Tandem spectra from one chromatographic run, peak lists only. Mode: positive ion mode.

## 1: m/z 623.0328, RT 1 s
DOMINANT (>30%): 540.0065, 623.0334, 477.9884, 558.0180
INTERMEDIATE (10-30%): 475.9938, 455.9884, 413.9738, 393.9706, 541.0137, 331.9531, 415.9726, 351.9599
MINOR (<10%): 289.9421, 478.9863, 269.9369, 457.9761, 291.9353, 329.9577, 395.9688, 287.9466, 353.9585, 309.9487, 274.9279, 290.9298

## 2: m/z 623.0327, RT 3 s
DOMINANT (>30%): 623.0329, 540.0068, 477.9918, 558.0142
INTERMEDIATE (10-30%): 393.9690, 475.9915, 455.9905, 413.9787, 415.9712, 541.0126, 331.9536
MINOR (<10%): 457.9860, 351.9552, 289.9428, 353.9565, 290.9266, 478.9925, 287.9452, 559.0208, 333.9486, 291.9386, 125.9884, 373.9647, 267.9420, 204.9742

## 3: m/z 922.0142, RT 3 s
DOMINANT (>30%): 922.0102
MINOR (<10%): 790.0201, 789.9756, 132.9826, 534.8851, 255.1242

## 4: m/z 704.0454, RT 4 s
DOMINANT (>30%): 644.0086
INTERMEDIATE (10-30%): 643.9099, 644.9879
MINOR (<10%): 602.0289, 643.8689, 685.9594, 582.0287, 621.9739, 353.9455, 365.1606

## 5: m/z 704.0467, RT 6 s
DOMINANT (>30%): 644.0077, 643.9586
INTERMEDIATE (10-30%): 645.0222, 602.0381
MINOR (<10%): 644.9746, 601.9937, 298.9090, 601.9612

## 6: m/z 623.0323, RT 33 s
DOMINANT (>30%): 540.0042, 623.0295, 477.9832
INTERMEDIATE (10-30%): 558.0127, 475.9913, 393.9665, 455.9863, 413.9744, 331.9543, 415.9758
MINOR (<10%): 351.9632, 541.0055, 353.9525, 290.9286, 457.9843, 289.9478, 373.9677, 478.9707, 559.0148, 311.9454, 287.9454, 267.9394, 274.9294, 167.9999, 291.9382, 414.9706, 204.9686

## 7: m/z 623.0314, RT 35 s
DOMINANT (>30%): 540.0025, 623.0306, 477.9868, 393.9726, 558.0128
INTERMEDIATE (10-30%): 455.9909, 475.9941, 415.9704, 541.0041, 331.9518, 413.9735, 351.9580
MINOR (<10%): 289.9394, 353.9557, 457.9769, 373.9590, 125.9928, 395.9690, 269.9342, 287.9417, 204.9734, 206.9654, 416.9452, 411.9734, 311.9502, 248.9818, 329.9612, 248.9161

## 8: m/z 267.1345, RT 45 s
DOMINANT (>30%): 267.1329, 137.0450, 154.0852
INTERMEDIATE (10-30%): 152.0544, 211.1436, 207.1046, 135.0325, 188.0603
MINOR (<10%): 223.1402, 153.0716, 110.0943, 138.0649, 97.0291, 122.0771, 140.0755, 137.0146, 197.1282, 108.0783, 151.0683, 178.0879, 146.0510, 211.1178, 153.0399, 206.1181, 179.0838, 107.0485, 141.0811, 124.0820

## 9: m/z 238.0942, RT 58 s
DOMINANT (>30%): 178.0726
INTERMEDIATE (10-30%): 179.0634, 153.0398, 132.0768, 192.0844, 193.1124, 135.0230, 207.1055
MINOR (<10%): 177.0722, 106.0683, 148.0505, 149.1125, 175.0737, 126.0262, 120.0803, 201.0892, 189.0825, 204.1119, 193.9627, 161.1116, 151.0461, 160.0593, 121.0780, 164.0535, 135.0946, 98.0506, 144.1023, 177.0043

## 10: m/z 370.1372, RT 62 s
DOMINANT (>30%): 178.0728, 238.0922
INTERMEDIATE (10-30%): 239.0907, 296.1013, 167.0707, 224.0700
MINOR (<10%): 147.0756, 211.1044, 180.0860, 181.0902, 153.0444, 154.0758, 165.0780, 154.0995, 110.0603, 292.1373, 175.1129, 310.1353, 200.0503, 335.1801, 182.0717, 212.0981, 144.0708, 194.0693, 139.0772, 339.1750, 188.1001, 228.1382

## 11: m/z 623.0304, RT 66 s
DOMINANT (>30%): 540.0067, 623.0311, 477.9878, 558.0156
INTERMEDIATE (10-30%): 475.9943, 393.9673, 455.9883, 415.9753, 351.9592, 413.9745, 541.0055, 331.9521
MINOR (<10%): 457.9836, 269.9351, 287.9472, 289.9389, 353.9544, 478.9880, 291.9433, 559.0228, 395.9705, 391.9739, 333.9524, 373.9650

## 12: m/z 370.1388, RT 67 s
DOMINANT (>30%): 178.0714, 238.0919
INTERMEDIATE (10-30%): 179.0682
MINOR (<10%): 206.0643, 239.0827, 203.0912, 192.0852, 238.0378

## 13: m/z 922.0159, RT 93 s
DOMINANT (>30%): 922.0223
MINOR (<10%): 288.0248, 766.2676, 789.9952, 425.0882, 455.1096

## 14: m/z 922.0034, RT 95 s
DOMINANT (>30%): 922.0146
MINOR (<10%): 545.9686, 178.0499, 514.9602, 408.1578, 211.0671, 349.1022, 556.1614, 605.0170, 789.9967

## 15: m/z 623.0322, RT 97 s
DOMINANT (>30%): 540.0060, 623.0314, 477.9879, 558.0162
INTERMEDIATE (10-30%): 475.9941, 393.9691, 455.9865, 413.9778, 415.9710, 331.9534
MINOR (<10%): 351.9602, 541.0067, 457.9829, 289.9398, 478.9839, 125.9895, 329.9598, 353.9543, 559.0192, 287.9447, 373.9572, 291.9385, 290.9255, 476.9942, 247.9301, 309.9529, 391.9757, 395.9688

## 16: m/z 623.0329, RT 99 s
DOMINANT (>30%): 540.0059, 623.0339, 477.9891, 558.0171
INTERMEDIATE (10-30%): 393.9706, 475.9922, 455.9869, 415.9750, 413.9754, 541.0079, 331.9540
MINOR (<10%): 351.9612, 457.9844, 289.9445, 478.9901, 291.9328, 311.9484, 373.9634, 353.9553, 287.9482, 559.0169, 269.9361, 125.9921

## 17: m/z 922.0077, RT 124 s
DOMINANT (>30%): 922.0171
MINOR (<10%): 789.9832, 321.9933, 225.0946, 544.9767, 392.1563, 762.9735

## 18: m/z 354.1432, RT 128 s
DOMINANT (>30%): 178.0709, 238.0901
INTERMEDIATE (10-30%): 179.0732
MINOR (<10%): 206.0663, 137.0452, 126.0636, 322.1843, 188.0643, 242.1165, 239.0998, 221.0815

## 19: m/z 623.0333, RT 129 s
DOMINANT (>30%): 540.0076, 623.0316, 477.9887, 558.0191
INTERMEDIATE (10-30%): 393.9692, 475.9910, 413.9765, 455.9856, 415.9706, 331.9494, 541.0054, 351.9589
MINOR (<10%): 457.9786, 289.9461, 291.9380, 395.9612, 290.9240, 478.9902, 287.9459, 125.9887, 269.9358, 373.9623, 353.9523, 333.9526, 352.9447, 311.9496, 559.0195, 416.9501

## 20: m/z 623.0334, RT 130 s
DOMINANT (>30%): 540.0073, 623.0308, 477.9893, 558.0166
INTERMEDIATE (10-30%): 393.9734, 475.9926, 455.9846, 413.9779, 331.9517, 415.9688, 541.0042, 351.9564
MINOR (<10%): 287.9452, 457.9865, 289.9426, 291.9367, 329.9607, 373.9657, 478.9786, 290.9216, 125.9914, 333.9522, 559.0169, 371.9648, 353.9557, 391.9776, 309.9546

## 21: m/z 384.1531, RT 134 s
DOMINANT (>30%): 192.0847, 252.1067
INTERMEDIATE (10-30%): 193.0872
MINOR (<10%): 220.0810, 253.1111, 296.0686, 208.0859, 382.1729, 222.1117, 240.1288, 126.0439, 236.1221, 141.0491, 324.1556, 110.0702, 224.0960, 327.0741

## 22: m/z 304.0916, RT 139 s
DOMINANT (>30%): 191.1055, 190.0948
INTERMEDIATE (10-30%): 192.1077, 272.0679, 270.1446, 226.1280
MINOR (<10%): 154.0923, 246.1210, 224.1406, 166.0466, 152.0594, 302.1846, 128.0787, 204.0801, 118.0668, 242.1189, 141.0602, 200.1063, 192.0569, 273.0428, 148.0556, 166.0851, 168.1183, 274.1318, 216.0601, 110.0589, 271.1133, 217.0899

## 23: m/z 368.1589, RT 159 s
DOMINANT (>30%): 192.0867
INTERMEDIATE (10-30%): 252.1079, 193.0850
MINOR (<10%): 220.0820, 140.0799

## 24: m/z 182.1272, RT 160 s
DOMINANT (>30%): 139.0719, 124.0489, 182.1283
INTERMEDIATE (10-30%): 140.0788, 126.0610
MINOR (<10%): 153.0837, 138.0605

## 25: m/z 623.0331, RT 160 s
DOMINANT (>30%): 540.0056, 623.0334, 477.9864, 558.0193
INTERMEDIATE (10-30%): 475.9935, 393.9682, 455.9889, 413.9772, 415.9704, 541.0104, 331.9493
MINOR (<10%): 289.9413, 351.9546, 290.9261, 329.9580, 457.9817, 291.9343, 245.9378, 478.9831, 395.9767, 125.9906

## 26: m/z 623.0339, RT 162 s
DOMINANT (>30%): 540.0054, 623.0325, 477.9885, 558.0167
INTERMEDIATE (10-30%): 475.9901, 393.9688, 455.9842, 331.9532, 413.9723, 415.9690, 541.0098
MINOR (<10%): 289.9437, 351.9562, 395.9712, 478.9847, 333.9459, 373.9627, 457.9756, 274.9297, 269.9312, 291.9368, 290.9254, 416.9511, 456.9919, 332.9463, 391.9754, 559.0209, 329.9563

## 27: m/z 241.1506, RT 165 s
DOMINANT (>30%): 179.1156, 197.1256
INTERMEDIATE (10-30%): 241.1535, 180.1162, 126.0642, 198.1305, 212.1422, 194.1266, 179.1516, 135.0779, 169.0705, 139.0722, 175.0920, 140.0544, 151.1225, 197.0913
MINOR (<10%): 124.1106, 152.0843, 138.0623, 183.0961, 156.0505, 151.0753, 138.0466, 150.0583, 210.1260, 167.0843, 124.0862, 223.1371

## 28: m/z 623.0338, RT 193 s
DOMINANT (>30%): 623.0319, 540.0045, 477.9898
INTERMEDIATE (10-30%): 558.0093, 393.9728, 455.9809, 475.9933, 415.9684, 413.9767, 541.0082
MINOR (<10%): 331.9536, 351.9580, 457.9850, 289.9436, 373.9662, 125.9908, 353.9514, 269.9362, 311.9518, 391.9772, 291.9292, 395.9652, 332.9372, 559.0151, 393.9123, 285.9518

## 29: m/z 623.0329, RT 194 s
DOMINANT (>30%): 540.0077, 623.0323, 477.9868, 393.9676
INTERMEDIATE (10-30%): 558.0146, 475.9932, 413.9743, 455.9849, 415.9721, 331.9527, 541.0055, 289.9417, 351.9551
MINOR (<10%): 478.9884, 353.9541, 457.9841, 287.9451, 291.9275, 309.9531, 290.9291, 269.9410, 125.9881, 373.9675, 395.9635, 311.9439, 416.9648, 267.9414

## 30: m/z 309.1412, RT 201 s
DOMINANT (>30%): 309.1385
INTERMEDIATE (10-30%): 278.1504, 280.1680, 114.0631, 182.1250, 307.1634
MINOR (<10%): 264.1613, 234.1068, 120.0728, 307.2011, 276.1373, 126.0671, 140.0817, 277.1114, 220.0707, 205.0545, 279.1513, 307.1188, 186.0974, 222.0827, 266.1326, 250.1261, 138.0651, 201.0738, 193.0851, 217.0973, 168.0692, 233.1177

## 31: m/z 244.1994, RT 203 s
DOMINANT (>30%): 216.0760, 172.0862, 198.0661
INTERMEDIATE (10-30%): 170.0677, 173.0849, 145.0746, 200.0779, 199.0683, 217.0733
MINOR (<10%): 129.0512, 212.1757, 157.0594, 169.1328, 144.0803, 103.0564, 114.0665, 130.0566, 198.1830, 172.0447, 128.0432, 170.1232

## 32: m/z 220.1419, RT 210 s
DOMINANT (>30%): 188.1171, 159.0872
INTERMEDIATE (10-30%): 132.0795, 147.0813
MINOR (<10%): 189.1180, 114.0670, 190.0523, 202.0973, 178.0942, 145.0711, 103.0507, 152.0859, 161.0779, 117.0675, 174.0824, 180.1034, 190.1286, 190.0861, 160.0941, 208.0547, 167.0851, 178.0381, 140.0717, 144.0751, 158.0584, 165.1273

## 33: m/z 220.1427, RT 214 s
DOMINANT (>30%): 188.1163, 159.0898
INTERMEDIATE (10-30%): 117.0659, 115.0524, 103.0531, 160.0918, 147.0794
MINOR (<10%): 189.1167, 132.0779, 144.0634, 220.1446, 110.0723

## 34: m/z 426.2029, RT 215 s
DOMINANT (>30%): 234.1348
INTERMEDIATE (10-30%): 168.1497, 164.0603, 426.2072, 235.1334, 294.1522, 269.1621, 114.0636, 187.1125, 176.0809, 126.0666, 394.1983, 424.1957, 252.1305, 392.1739, 200.1693, 364.1504, 177.0698, 147.0853, 180.0669, 224.1040, 238.1877, 240.1012, 251.1379
MINOR (<10%): 364.1912, 207.1087, 346.2572, 390.0957

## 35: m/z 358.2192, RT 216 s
DOMINANT (>30%): 358.2188, 282.1702, 200.0903, 130.0488, 172.0582
INTERMEDIATE (10-30%): 196.0945, 194.0798, 308.1810, 226.1078, 182.0859, 210.1168, 264.1560, 240.1173, 166.0770
MINOR (<10%): 170.0748, 340.2203, 283.1761, 152.0737, 184.0741, 124.0754, 326.1551, 309.1799, 110.0617, 262.1844, 114.0650, 164.0725, 230.1073, 230.0693

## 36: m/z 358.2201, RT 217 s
DOMINANT (>30%): 358.2220, 282.1732, 172.0581, 200.0882
INTERMEDIATE (10-30%): 196.0981, 308.1877, 130.0504, 226.1063, 140.0818, 124.0763, 149.0598, 264.1595, 181.0821, 195.1367, 170.0860, 356.1718, 210.1131, 184.0929, 180.1101
MINOR (<10%): 298.1537, 164.0687, 184.0653, 138.0562, 194.0819, 203.1106, 190.0982, 185.0632, 166.0874

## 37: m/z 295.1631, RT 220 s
DOMINANT (>30%): 234.1343
INTERMEDIATE (10-30%): 164.0559, 235.1158, 235.1472, 182.1280, 224.1131, 152.0418
MINOR (<10%): 178.0807, 152.0618, 249.1284, 149.0742, 191.1013, 295.1674, 219.1058, 168.1106, 236.1378, 203.1609, 262.1189, 137.0658, 140.0827, 202.1033, 135.0564, 192.0752, 163.1076, 136.0783, 151.0765, 264.1419, 149.1122

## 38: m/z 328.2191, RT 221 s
DOMINANT (>30%): 296.1968, 328.2172
INTERMEDIATE (10-30%): 253.1517, 297.2061, 167.1505, 196.1333, 326.2104, 208.1359, 278.1850, 240.1362, 114.0667, 228.0913, 105.0721
MINOR (<10%): 140.0830, 194.1095, 124.0853, 222.1465, 123.0752, 208.1103, 168.1093, 170.0892, 187.1150, 279.1886, 252.1539, 151.0844, 196.0899, 153.0696, 294.1833

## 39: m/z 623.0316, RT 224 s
DOMINANT (>30%): 540.0073, 623.0316, 477.9871, 558.0119
INTERMEDIATE (10-30%): 393.9696, 455.9868, 475.9964, 415.9705, 413.9783, 541.0118
MINOR (<10%): 331.9530, 544.3580, 351.9600, 457.9846, 289.9429, 486.3676, 478.9833, 353.9584, 287.9482, 290.9258, 125.9924, 391.9691, 373.9637, 274.9322

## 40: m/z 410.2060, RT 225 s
DOMINANT (>30%): 234.1335
INTERMEDIATE (10-30%): 294.1523, 235.1381
MINOR (<10%): 164.0575

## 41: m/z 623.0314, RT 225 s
DOMINANT (>30%): 540.0069, 623.0326, 558.0172, 477.9910
INTERMEDIATE (10-30%): 455.9886, 475.9922, 393.9709, 415.9722, 331.9529, 541.0107, 413.9719
MINOR (<10%): 457.9807, 287.9507, 289.9426, 351.9590, 353.9571, 559.0236, 391.9813, 333.9491, 395.9680, 416.9642, 352.9510, 411.9814, 291.9403, 329.9544, 309.9553, 478.9944, 349.9734

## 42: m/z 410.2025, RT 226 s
DOMINANT (>30%): 234.1341
INTERMEDIATE (10-30%): 294.1571, 235.1373
MINOR (<10%): 164.0544, 262.1240, 348.1965, 114.0647, 152.0621

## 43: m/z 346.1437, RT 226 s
DOMINANT (>30%): 233.1496, 232.1439
INTERMEDIATE (10-30%): 190.0954, 234.1542, 314.1169, 176.0830, 210.1581, 204.1467, 196.1420
MINOR (<10%): 346.1427, 163.0777, 164.0808, 235.1626, 137.0446, 312.1360, 126.0628, 225.0654, 296.1342, 315.1204, 313.1771, 201.0979, 344.1776

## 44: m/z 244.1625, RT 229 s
DOMINANT (>30%): 129.0509, 144.0747, 114.0289, 212.1744
INTERMEDIATE (10-30%): 194.1607, 137.0552, 128.0444, 110.0637
MINOR (<10%): 169.1292, 130.1205, 135.0806, 139.1106, 213.1818, 130.0509, 141.0681, 112.1116, 120.0752, 138.1237, 100.0885, 125.0914, 167.1039, 169.0853, 131.0834, 156.1348, 168.1340, 184.0851, 149.1256, 158.0822

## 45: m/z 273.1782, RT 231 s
DOMINANT (>30%): 240.1702, 223.1410
INTERMEDIATE (10-30%): 240.1062, 255.1658, 154.1241, 241.1669, 240.1364, 186.1488, 211.1320, 184.1330, 211.1495, 224.1503, 198.1476, 180.1398, 246.1147, 192.1326, 254.1260, 204.0621, 131.0885, 212.1261, 114.0637, 187.1486, 228.1119
MINOR (<10%): 150.1005, 209.1271, 212.1669, 225.1271, 111.0474

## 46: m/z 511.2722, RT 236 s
DOMINANT (>30%): 413.3027, 251.1785, 395.2935, 431.3202, 269.1951, 209.1322, 430.3282, 249.1635, 414.3012, 197.1310, 279.2079
INTERMEDIATE (10-30%): 211.1477, 237.1580, 297.2110, 195.1159, 155.0827, 199.1468, 213.1624, 147.1142, 252.1777, 509.2701, 225.1646, 396.2913, 185.1339, 239.1758, 295.2434, 183.1139, 145.0971

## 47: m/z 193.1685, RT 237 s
DOMINANT (>30%): 193.1691, 136.0993
INTERMEDIATE (10-30%): 139.0720, 124.0495
MINOR (<10%): 149.1043, 126.0637, 168.1473, 138.0638, 107.0624, 137.1043, 137.0835, 135.0883, 151.1240, 151.1089, 123.0732, 165.1386, 111.0799, 126.1233, 123.0889, 150.1050

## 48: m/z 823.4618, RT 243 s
DOMINANT (>30%): 433.3290, 415.3182
INTERMEDIATE (10-30%): 434.3318, 416.3217, 513.2854, 451.3397, 469.3503, 495.2754, 531.2980, 397.3077
MINOR (<10%): 549.3099, 514.2902, 452.3440, 435.3352, 470.3520, 417.3241

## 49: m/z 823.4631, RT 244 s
DOMINANT (>30%): 433.3287, 415.3185, 434.3328
INTERMEDIATE (10-30%): 416.3213, 513.2868, 451.3392, 469.3507, 495.2758, 549.3082
MINOR (<10%): 397.3085, 531.2980, 514.2886, 435.3347, 452.3436, 417.3252, 470.3537

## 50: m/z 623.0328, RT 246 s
DOMINANT (>30%): 623.0316, 540.0060, 477.9888, 558.0172
INTERMEDIATE (10-30%): 393.9680, 475.9941, 455.9884, 415.9718, 413.9749
MINOR (<10%): 331.9528, 541.0057, 351.9612, 289.9430, 457.9826, 395.9657, 333.9520, 290.9252, 478.9872, 373.9654, 287.9486, 353.9557

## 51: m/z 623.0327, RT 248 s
DOMINANT (>30%): 623.0322, 540.0062, 477.9883, 558.0159
INTERMEDIATE (10-30%): 475.9929, 455.9870, 393.9693, 413.9766, 331.9529, 415.9732, 541.0096
MINOR (<10%): 351.9600, 289.9427, 457.9830, 478.9846, 290.9264, 395.9686, 287.9468, 373.9622, 559.0204, 353.9551, 333.9474

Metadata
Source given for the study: animalia
Instrument: maXis
Preparation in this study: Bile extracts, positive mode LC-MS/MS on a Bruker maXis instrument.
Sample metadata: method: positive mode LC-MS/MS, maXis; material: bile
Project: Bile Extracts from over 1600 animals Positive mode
